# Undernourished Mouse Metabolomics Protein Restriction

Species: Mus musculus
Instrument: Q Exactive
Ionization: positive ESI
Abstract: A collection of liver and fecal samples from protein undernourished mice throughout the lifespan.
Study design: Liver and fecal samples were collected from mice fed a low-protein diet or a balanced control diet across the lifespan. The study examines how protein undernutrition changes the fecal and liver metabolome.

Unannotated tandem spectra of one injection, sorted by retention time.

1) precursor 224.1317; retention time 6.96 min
54.8949 / 3 | 56.9221 / 3 | 56.9433 / 6 | 58.0662 / 13 | 60.0820 / 5 | 72.9381 / 6 | 77.0395 / 8 | 79.0554 / 29 | 91.0556 / 28 | 93.0713 / 79 | 95.0507 / 4 | 96.9391 / 5 | 97.9700 / 16 | 113.9653 / 34 | 119.0508 / 9 | 121.0665 / 19 | 141.9606 / 26 | 155.9770 / 9 | 159.9713 / 16 | 165.0573 / 34 | 224.1314 / 100

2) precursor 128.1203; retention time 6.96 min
55.0553 / 2 | 57.0709 / 1 | 58.0662 / 9 | 59.0615 / 4 | 70.0662 / 45 | 82.0663 / 13 | 85.0772 / 15 | 86.0612 / 4 | 87.0927 / 2 | 94.0664 / 2 | 100.0774 / 4 | 100.0885 / 2 | 111.0934 / 100 | 128.1201 / 7

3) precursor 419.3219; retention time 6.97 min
57.0710 / 52 | 71.0866 / 100 | 85.1023 / 48 | 149.0256 / 68 | 231.2624 / 5 | 325.8025 / 5

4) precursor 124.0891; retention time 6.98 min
80.0506 / 2 | 81.0461 / 4 | 83.0616 / 26 | 96.0456 / 5 | 101.8685 / 2 | 107.0618 / 6 | 124.0888 / 100

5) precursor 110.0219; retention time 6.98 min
66.9401 / 4 | 68.0506 / 9 | 69.0457 / 23 | 72.9380 / 5 | 76.0513 / 5 | 78.0000 / 48 | 87.0054 / 100 | 93.0461 / 6 | 107.9103 / 5

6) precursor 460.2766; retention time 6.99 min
57.0345 / 1 | 69.0345 / 4 | 83.0502 / 2 | 85.0296 / 1 | 91.0556 / 4 | 107.0872 / 17 | 111.0457 / 1 | 119.0873 / 100 | 129.0564 / 1 | 133.0670 / 2 | 135.0824 / 18 | 281.1442 / 1 | 415.2148 / 1

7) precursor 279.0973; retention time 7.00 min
57.0709 / 5 | 93.0706 / 4 | 95.0507 / 3 | 121.0305 / 4 | 149.0256 / 100 | 201.0491 / 18 | 204.0465 / 7 | 219.0606 / 21 | 227.1295 / 3 | 279.0972 / 79

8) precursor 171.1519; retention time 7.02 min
55.0553 / 20 | 72.0455 / 100 | 77.0500 / 3 | 83.0867 / 24 | 89.0723 / 83 | 100.1136 / 8 | 171.1515 / 73

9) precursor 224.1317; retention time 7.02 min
56.9433 / 8 | 58.0662 / 15 | 60.0819 / 16 | 72.9380 / 10 | 77.0396 / 10 | 79.0553 / 36 | 91.0556 / 35 | 93.0713 / 81 | 95.0505 / 6 | 97.9702 / 13 | 113.9655 / 39 | 119.0507 / 6 | 121.0666 / 20 | 137.9658 / 7 | 141.9606 / 34 | 155.9770 / 11 | 159.9478 / 4 | 159.9716 / 13 | 165.0569 / 32 | 172.2148 / 3 | 177.9597 / 3 | 178.0793 / 3 | 200.9751 / 8 | 224.1313 / 100

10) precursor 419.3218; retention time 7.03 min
57.0709 / 56 | 71.0866 / 100 | 85.1024 / 59 | 94.0709 / 5 | 140.9066 / 5 | 149.0255 / 74 | 160.8945 / 4 | 337.7523 / 5

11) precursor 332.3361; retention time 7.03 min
58.0663 / 29 | 67.0550 / 6 | 69.0709 / 7 | 81.0711 / 10 | 91.0555 / 100 | 93.0713 / 7 | 97.0662 / 8 | 97.1025 / 7 | 121.1031 / 14 | 139.1138 / 14 | 149.0986 / 7 | 171.0569 / 6 | 203.1312 / 23 | 240.2724 / 9 | 259.1938 / 20 | 264.9904 / 5 | 273.1082 / 7 | 332.3365 / 78

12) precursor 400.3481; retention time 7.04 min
57.0345 / 4 | 57.0710 / 2 | 60.0819 / 12 | 85.0296 / 100 | 133.0627 / 2 | 227.1756 / 1 | 341.2728 / 2 | 400.3476 / 20

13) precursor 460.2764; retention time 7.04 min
69.0346 / 5 | 81.0346 / 2 | 83.0503 / 2 | 85.0295 / 2 | 91.0556 / 5 | 105.0716 / 1 | 107.0871 / 16 | 111.0454 / 1 | 117.0718 / 1 | 119.0873 / 100 | 133.0670 / 2 | 135.0824 / 17 | 281.1440 / 2 | 415.2163 / 1

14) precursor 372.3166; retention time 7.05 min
60.0818 / 11 | 66.8809 / 5 | 77.0579 / 6 | 79.9982 / 6 | 85.0297 / 100 | 89.9137 / 6 | 102.0586 / 5 | 113.9062 / 6 | 130.0508 / 6 | 212.1454 / 8 | 365.0041 / 8 | 372.3171 / 32

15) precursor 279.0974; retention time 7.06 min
57.0709 / 10 | 92.0505 / 4 | 108.0457 / 4 | 121.0300 / 7 | 124.0887 / 5 | 149.0255 / 100 | 159.8805 / 4 | 201.0488 / 19 | 204.0472 / 7 | 219.0601 / 18 | 279.0971 / 69

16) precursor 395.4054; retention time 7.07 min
51.0423 / 1 | 57.0709 / 6 | 58.0662 / 59 | 65.0344 / 1 | 67.0553 / 5 | 81.0710 / 19 | 84.0820 / 100 | 94.0135 / 2 | 95.0867 / 4 | 113.8911 / 2 | 123.1186 / 32 | 256.2670 / 3 | 322.3159 / 2 | 354.1935 / 2 | 372.1612 / 2 | 378.3777 / 5 | 395.4048 / 51

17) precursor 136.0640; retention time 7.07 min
91.0555 / 15 | 94.0672 / 2 | 95.0617 / 6 | 118.0669 / 13 | 119.0370 / 7 | 119.0510 / 5 | 136.0638 / 100

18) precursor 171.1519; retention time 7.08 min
55.0553 / 18 | 72.0455 / 100 | 83.0867 / 21 | 89.0722 / 82 | 93.9282 / 4 | 100.1133 / 6 | 119.1199 / 4 | 171.1518 / 65

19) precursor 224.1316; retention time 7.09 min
53.0396 / 5 | 56.9432 / 11 | 58.0663 / 21 | 60.0819 / 13 | 72.9381 / 10 | 73.9541 / 3 | 77.0397 / 11 | 79.0554 / 26 | 91.0555 / 27 | 93.0712 / 73 | 95.0505 / 4 | 97.9704 / 17 | 113.9654 / 58 | 114.9503 / 5 | 119.0510 / 9 | 121.0666 / 19 | 137.9661 / 5 | 141.9608 / 28 | 155.9768 / 8 | 156.9849 / 4 | 159.9711 / 19 | 165.0572 / 35 | 177.9598 / 3 | 200.9753 / 9 | 224.1314 / 100

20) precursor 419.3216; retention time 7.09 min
57.0317 / 4 | 57.0710 / 54 | 71.0866 / 100 | 73.1013 / 4 | 80.0008 / 4 | 83.8732 / 4 | 85.1024 / 56 | 149.0255 / 64 | 155.9935 / 5 | 392.2124 / 5

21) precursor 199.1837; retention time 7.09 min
72.0455 / 17 | 74.0975 / 100 | 74.9879 / 4 | 83.0867 / 10 | 100.0772 / 21 | 117.9354 / 5 | 146.0096 / 5 | 158.1566 / 7 | 199.1836 / 19

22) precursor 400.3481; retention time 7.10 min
54.0392 / 4 | 58.9694 / 4 | 60.0819 / 12 | 85.0296 / 100 | 95.0325 / 4 | 182.1129 / 4 | 252.9734 / 5 | 340.7147 / 5 | 400.3459 / 28

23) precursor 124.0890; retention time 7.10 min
83.0616 / 24 | 96.0458 / 6 | 107.0619 / 8 | 124.0888 / 100

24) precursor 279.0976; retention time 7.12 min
52.8985 / 3 | 57.0709 / 3 | 71.8948 / 3 | 92.0506 / 4 | 149.0255 / 100 | 201.0490 / 14 | 204.0466 / 8 | 219.0607 / 16 | 272.3129 / 4 | 279.0968 / 77

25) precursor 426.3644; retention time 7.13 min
57.0345 / 5 | 60.0819 / 11 | 72.9352 / 3 | 85.0297 / 100 | 142.8165 / 3 | 198.9515 / 3 | 200.0160 / 3 | 245.8006 / 3 | 385.7103 / 3 | 426.3645 / 30

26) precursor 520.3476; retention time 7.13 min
57.9648 / 5 | 60.0820 / 8 | 86.0977 / 39 | 115.0910 / 5 | 125.0017 / 22 | 184.0761 / 100 | 262.1096 / 5 | 327.2527 / 5 | 386.2580 / 5 | 441.6936 / 5 | 487.7982 / 5

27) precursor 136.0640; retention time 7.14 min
91.0556 / 13 | 94.0416 / 2 | 112.8907 / 2 | 118.0668 / 14 | 119.0370 / 6 | 119.0508 / 2 | 136.0638 / 100

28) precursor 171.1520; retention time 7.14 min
55.0553 / 22 | 70.0181 / 3 | 72.0455 / 100 | 83.0867 / 20 | 89.0722 / 75 | 149.1164 / 4 | 171.1518 / 65

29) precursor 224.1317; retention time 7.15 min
53.0396 / 3 | 56.9432 / 10 | 58.0663 / 14 | 60.0818 / 7 | 72.9380 / 9 | 77.0396 / 8 | 79.0554 / 28 | 91.0555 / 27 | 93.0713 / 73 | 95.0505 / 6 | 96.9388 / 3 | 97.9643 / 3 | 97.9702 / 19 | 103.0559 / 5 | 113.9654 / 64 | 119.0510 / 8 | 121.0665 / 18 | 131.9765 / 7 | 137.9662 / 4 | 141.9605 / 35 | 155.9770 / 3 | 159.9715 / 19 | 165.0570 / 33 | 182.9877 / 5 | 200.9750 / 4 | 224.1313 / 100

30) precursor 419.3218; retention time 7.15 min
57.0710 / 52 | 71.0866 / 100 | 85.1024 / 49 | 87.8784 / 4 | 105.0204 / 5 | 149.0255 / 65 | 239.1470 / 4 | 257.1895 / 4 | 274.2918 / 4

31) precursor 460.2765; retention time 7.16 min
55.0551 / 1 | 57.0345 / 2 | 69.0346 / 6 | 83.0505 / 2 | 85.0297 / 2 | 91.0555 / 5 | 105.0714 / 1 | 107.0871 / 18 | 117.0716 / 2 | 119.0874 / 100 | 133.0656 / 1 | 135.0825 / 18 | 245.9684 / 1 | 415.2173 / 1

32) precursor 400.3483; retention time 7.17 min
50.9019 / 6 | 60.0819 / 11 | 85.0297 / 100 | 93.0482 / 7 | 93.9950 / 8 | 131.0244 / 7 | 166.8400 / 7 | 294.0483 / 7 | 400.3466 / 28

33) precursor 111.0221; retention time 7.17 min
53.8957 / 6 | 62.0260 / 6 | 70.0662 / 59 | 79.0001 / 17 | 83.0615 / 11 | 88.0055 / 100 | 93.0459 / 6 | 97.0110 / 52 | 98.9619 / 6

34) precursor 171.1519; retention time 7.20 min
55.0553 / 16 | 67.9214 / 4 | 72.0455 / 100 | 83.0868 / 26 | 89.0722 / 82 | 100.1135 / 5 | 102.0191 / 4 | 171.1518 / 71

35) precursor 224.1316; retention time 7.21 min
53.0396 / 5 | 56.9432 / 13 | 58.0662 / 18 | 60.0817 / 10 | 72.9381 / 9 | 73.0659 / 3 | 77.0396 / 5 | 79.0554 / 26 | 91.0556 / 25 | 93.0713 / 74 | 95.0505 / 5 | 96.9390 / 4 | 97.9703 / 23 | 113.9654 / 66 | 114.9497 / 4 | 119.0508 / 7 | 121.0665 / 24 | 131.9760 / 4 | 137.9662 / 4 | 141.9608 / 44 | 155.9769 / 10 | 159.9496 / 3 | 159.9716 / 20 | 165.0573 / 33 | 197.7809 / 3 | 200.9754 / 7 | 224.1312 / 100

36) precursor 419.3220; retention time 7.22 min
57.0710 / 49 | 71.0866 / 100 | 80.9968 / 4 | 85.1024 / 59 | 104.8874 / 4 | 118.9180 / 4 | 149.0256 / 81 | 198.8879 / 5

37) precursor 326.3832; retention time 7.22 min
57.0710 / 10 | 85.9305 / 4 | 114.8443 / 4 | 143.0722 / 4 | 186.2245 / 12 | 250.3016 / 4 | 285.1230 / 4 | 326.3828 / 100

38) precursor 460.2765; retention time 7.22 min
69.0346 / 5 | 91.0557 / 3 | 107.0872 / 16 | 117.0140 / 2 | 119.0873 / 100 | 133.0663 / 3 | 135.0824 / 16 | 247.2934 / 2 | 326.1785 / 2

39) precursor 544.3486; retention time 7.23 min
60.0818 / 19 | 71.0739 / 7 | 75.8982 / 2 | 79.0556 / 2 | 86.0977 / 54 | 91.0552 / 2 | 98.9857 / 4 | 104.1085 / 100 | 123.0811 / 2 | 125.0017 / 25 | 184.0760 / 56 | 191.2288 / 2 | 349.3085 / 2 | 426.0121 / 2 | 459.8038 / 2 | 544.3500 / 3

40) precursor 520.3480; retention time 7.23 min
58.0661 / 2 | 60.0819 / 20 | 67.0553 / 3 | 71.0740 / 8 | 81.0712 / 5 | 86.0976 / 55 | 95.0867 / 3 | 104.1085 / 100 | 125.0016 / 24 | 184.0761 / 62 | 398.2266 / 2 | 502.3322 / 2 | 520.3472 / 4
